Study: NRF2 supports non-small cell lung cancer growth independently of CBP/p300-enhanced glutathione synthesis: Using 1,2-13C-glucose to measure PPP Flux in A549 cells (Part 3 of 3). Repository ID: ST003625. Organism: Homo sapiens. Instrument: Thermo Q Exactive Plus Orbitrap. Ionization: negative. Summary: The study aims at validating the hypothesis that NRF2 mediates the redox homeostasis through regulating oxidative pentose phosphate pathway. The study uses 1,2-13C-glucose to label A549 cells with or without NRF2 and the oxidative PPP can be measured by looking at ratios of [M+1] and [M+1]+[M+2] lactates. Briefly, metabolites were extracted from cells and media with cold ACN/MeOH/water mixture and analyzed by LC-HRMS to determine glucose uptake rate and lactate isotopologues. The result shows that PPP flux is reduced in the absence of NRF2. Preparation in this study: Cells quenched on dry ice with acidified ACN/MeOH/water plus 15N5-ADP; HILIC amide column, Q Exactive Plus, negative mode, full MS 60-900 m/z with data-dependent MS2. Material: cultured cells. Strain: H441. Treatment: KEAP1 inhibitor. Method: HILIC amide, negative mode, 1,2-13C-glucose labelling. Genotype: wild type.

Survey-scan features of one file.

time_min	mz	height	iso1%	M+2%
7.00	179.055	3.3e6	-	-
7.00	114.055	1.4e6	-	-
7.00	119.034	4.6e5	-	-
7.00	238.981	2.6e5	-	-
7.01	88.039	1.4e6	-	-
7.04	114.933	4.5e5	-	-
7.04	117.928	8.9e5	-	-
7.05	119.034	4.3e5	-	-
7.06	61.017	5.2e6	-	-
7.08	119.034	3.7e5	-	-
7.08	114.055	1.3e6	-	-
7.09	96.968	1.7e6	-	-
7.10	119.016	1.1e6	-	-
7.11	84.950	1.3e6	-	-
7.12	119.034	4.4e5	-	-
7.12	135.020	3.4e5	-	-
7.14	61.017	5.1e6	-	-
7.14	158.911	2.8e5	-	-
7.14	82.953	3.8e6	-	-
7.14	117.928	9.1e5	-	-
7.14	142.019	7.1e5	-	-
7.16	133.013	3.6e6	-	-
7.17	96.968	1.7e6	-	-
7.18	84.950	1.4e6	-	-
7.19	82.953	4.1e6	-	-
7.19	133.013	3.9e6	-	-
7.19	134.046	1.2e6	-	-
7.20	119.034	4.5e5	-	-
7.21	91.030	1.2e6	-	-
7.22	135.020	4.3e5	-	-
7.23	115.039	6.6e5	-	-
7.24	119.034	4.9e5	-	-
7.25	115.039	6.1e5	-	-
7.25	130.086	7.3e5	-	-
7.25	141.020	2.9e5	-	-
7.26	88.039	1.5e6	-	-
7.26	209.934	3.4e5	-	-
7.26	114.055	1.3e6	-	-
7.26	91.030	1.2e6	-	-
7.26	273.891	3.3e5	-	-
